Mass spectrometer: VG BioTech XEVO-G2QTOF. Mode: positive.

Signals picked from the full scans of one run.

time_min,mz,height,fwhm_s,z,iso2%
3.10,89.036,7.0e1,6,-,-
3.11,111.046,5.9e1,5,-,-
3.14,181.053,2.4e1,5,-,-
3.19,164.038,6.5e1,2,-,-
3.40,163.039,1.1e3,4,-,-
3.45,140.106,2.0e2,3,-,-
3.59,145.026,4.5e1,3,-,-
3.74,317.071,1.7e2,1,-,-
3.75,932.242,3.1e2,1,-,-
4.07,145.052,6.0e1,1,-,-
4.08,85.030,1.5e2,2,-,-
4.08,305.068,7.0e1,1,-,-
4.09,303.050,5.3e3,4,1,-
4.09,465.091,1.6e2,2,-,-
4.32,511.185,4.4e1,4,-,-
4.49,705.239,3.8e1,1,-,-
4.50,836.281,1.1e2,1,-,-
4.50,834.270,5.5e2,2,-,-
4.79,689.245,5.4e1,1,-,-
4.81,835.281,6.1e2,1,-,-
4.88,650.200,7.0e1,4,-,-
4.88,122.023,1.1e2,1,-,-
5.06,509.164,1.1e2,10,-,-
5.10,527.190,2.4e2,3,-,-
5.11,509.185,2.8e2,2,-,-
5.34,591.154,8.8e2,3,-,-
5.34,592.167,2.5e2,3,-,-
5.35,493.184,3.5e2,4,-,-
5.35,494.201,8.3e1,4,-,-
5.38,493.177,2.3e2,3,-,-
5.38,591.173,1.7e2,4,-,-
5.47,639.179,8.4e1,1,-,-
5.52,625.165,4.2e2,6,-,-
5.52,509.190,1.2e2,5,-,-
5.54,509.177,2.0e2,4,1,-
5.54,626.187,4.8e1,4,-,-
5.54,500.208,4.4e1,6,-,-
5.54,429.144,4.3e1,5,-,-
5.60,527.194,1.2e2,9,-,-
5.71,529.208,6.4e1,2,-,-
5.72,529.191,8.0e1,2,-,-
5.72,493.182,5.8e1,4,-,-
5.73,511.187,9.8e1,2,-,-
5.89,483.203,1.6e3,5,-,-
5.91,485.194,7.3e1,8,-,-
5.93,466.184,5.0e1,5,-,-
5.93,484.219,2.0e2,3,-,-
6.65,493.186,2.2e2,4,-,-
6.65,187.074,5.5e1,1,-,-
11.04,108.903,8.3e1,6,-,-
11.93,108.904,1.0e2,3,-,-
12.80,141.984,2.0e2,3,-,-
12.80,100.956,8.8e1,4,-,-
13.00,97.968,6.1e1,10,-,-
13.09,117.938,2.5e1,8,-,-
13.24,97.971,6.5e1,7,-,-
13.30,141.959,6.2e1,6,-,-
13.34,96.959,3.8e1,7,-,-
13.40,99.964,3.7e1,7,-,-
13.53,141.958,1.4e2,7,-,-
13.56,97.969,2.3e2,7,-,-
13.86,97.969,2.6e2,6,-,-
13.99,100.929,2.7e1,8,-,-
14.08,141.956,8.8e1,2,-,-
14.14,97.969,1.3e2,4,-,-
14.29,97.966,1.1e2,5,-,-
14.39,97.967,6.8e1,6,-,-
14.57,97.966,1.3e2,3,-,-
14.64,141.957,7.9e1,5,-,-
14.68,97.965,7.7e1,4,-,-
14.75,97.971,1.2e2,8,-,-
14.79,141.960,8.5e1,3,-,-
14.87,97.968,1.3e2,5,-,-
14.88,141.956,4.2e1,4,-,-
